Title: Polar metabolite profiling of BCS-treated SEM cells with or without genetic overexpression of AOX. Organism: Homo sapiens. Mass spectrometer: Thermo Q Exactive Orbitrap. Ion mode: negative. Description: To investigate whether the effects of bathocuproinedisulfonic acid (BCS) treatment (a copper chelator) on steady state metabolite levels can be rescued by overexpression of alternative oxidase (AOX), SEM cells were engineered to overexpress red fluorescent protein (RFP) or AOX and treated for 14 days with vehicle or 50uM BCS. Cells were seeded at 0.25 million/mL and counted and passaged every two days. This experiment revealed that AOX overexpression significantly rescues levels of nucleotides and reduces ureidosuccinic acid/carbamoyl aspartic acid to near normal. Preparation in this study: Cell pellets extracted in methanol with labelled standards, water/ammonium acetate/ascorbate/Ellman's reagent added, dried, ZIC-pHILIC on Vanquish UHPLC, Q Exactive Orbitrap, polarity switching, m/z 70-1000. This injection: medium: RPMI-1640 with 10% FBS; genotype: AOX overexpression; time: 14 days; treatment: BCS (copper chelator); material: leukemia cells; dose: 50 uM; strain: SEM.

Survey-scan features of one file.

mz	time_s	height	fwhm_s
94.980	34	1.7e6	17
91.022	40	1.8e6	23
91.022	54	1.8e6	24
94.980	56	1.8e6	13
94.980	66	1.8e6	6
94.980	76	1.8e6	5
91.022	77	1.7e6	20
885.555	104	8.7e6	7
788.549	104	5.4e6	7
339.200	105	5.7e6	6
654.304	105	3.8e6	6
311.168	105	3.9e7	8
325.184	105	2.8e7	7
297.153	106	2.0e7	8
283.264	107	8.7e6	9
766.545	107	1.9e6	12
255.233	108	1.2e7	9
379.006	110	3.4e8	9
422.996	110	3.3e8	9
226.018	110	7.6e7	9
333.013	110	4.8e7	9
306.985	110	3.2e7	9
350.975	110	2.8e7	9
152.989	110	6.6e6	12
347.034	110	6.1e6	8
364.987	110	4.8e6	9
332.006	110	4.1e6	9
349.009	110	2.6e6	10
180.012	110	2.5e6	9
276.987	110	1.6e6	9
242.013	111	2.1e7	9
454.968	111	4.4e6	9
153.997	111	5.0e7	12
847.006	111	2.1e7	9
169.992	111	2.5e6	12
408.980	111	2.5e6	9
256.236	111	2.1e6	10
265.028	111	1.7e6	9
378.956	112	1.6e6	7
374.245	112	5.1e6	9
293.176	112	4.6e6	8
274.002	112	1.8e6	6
309.170	114	1.9e6	8
91.022	114	1.8e6	24
820.574	115	1.9e6	22
547.962	117	1.4e7	8
346.050	121	2.2e6	15
157.123	121	9.7e6	9
171.139	121	2.3e6	12
165.041	123	3.6e6	9
192.049	124	9.7e6	9
333.091	124	6.6e6	6
289.101	124	2.0e6	6
143.108	126	4.2e6	9
94.980	129	2.0e6	42
242.176	131	3.0e7	6
457.053	133	2.3e6	6
129.092	133	4.4e6	6
138.020	136	1.6e6	10
228.160	137	3.3e6	4
503.981	138	4.2e6	6
236.002	139	5.4e6	4
277.029	139	2.1e6	4
279.992	139	1.7e6	6
155.986	139	2.8e7	6
115.076	139	7.6e6	6
125.988	139	6.2e6	6
199.975	139	4.8e6	6
161.036	139	4.3e6	6
192.012	139	4.0e6	6
177.030	139	2.8e6	7
121.041	139	2.7e6	4
141.983	139	2.5e6	6
237.051	140	2.7e6	4
135.056	141	3.9e7	6
259.031	141	7.2e6	6
165.067	141	2.8e6	7
422.996	141	1.8e6	4
379.006	141	1.8e6	3
149.035	141	1.6e6	6
138.019	151	2.0e6	5
381.981	153	2.8e6	15
91.022	157	2.5e6	17
94.980	163	2.3e6	15
138.019	163	2.1e6	5
120.999	166	9.6e6	26
170.001	166	9.3e6	15
164.989	169	6.1e6	97
180.988	169	3.2e6	87
94.980	169	2.2e6	21
138.020	171	2.3e6	18
222.982	174	1.9e7	66
446.971	174	1.7e7	54
259.030	174	5.5e6	26
147.020	174	2.8e6	74
193.008	175	1.1e7	122
120.999	175	1.0e7	61
161.989	175	1.6e6	84
447.974	178	2.9e6	53
178.992	178	7.2e7	87
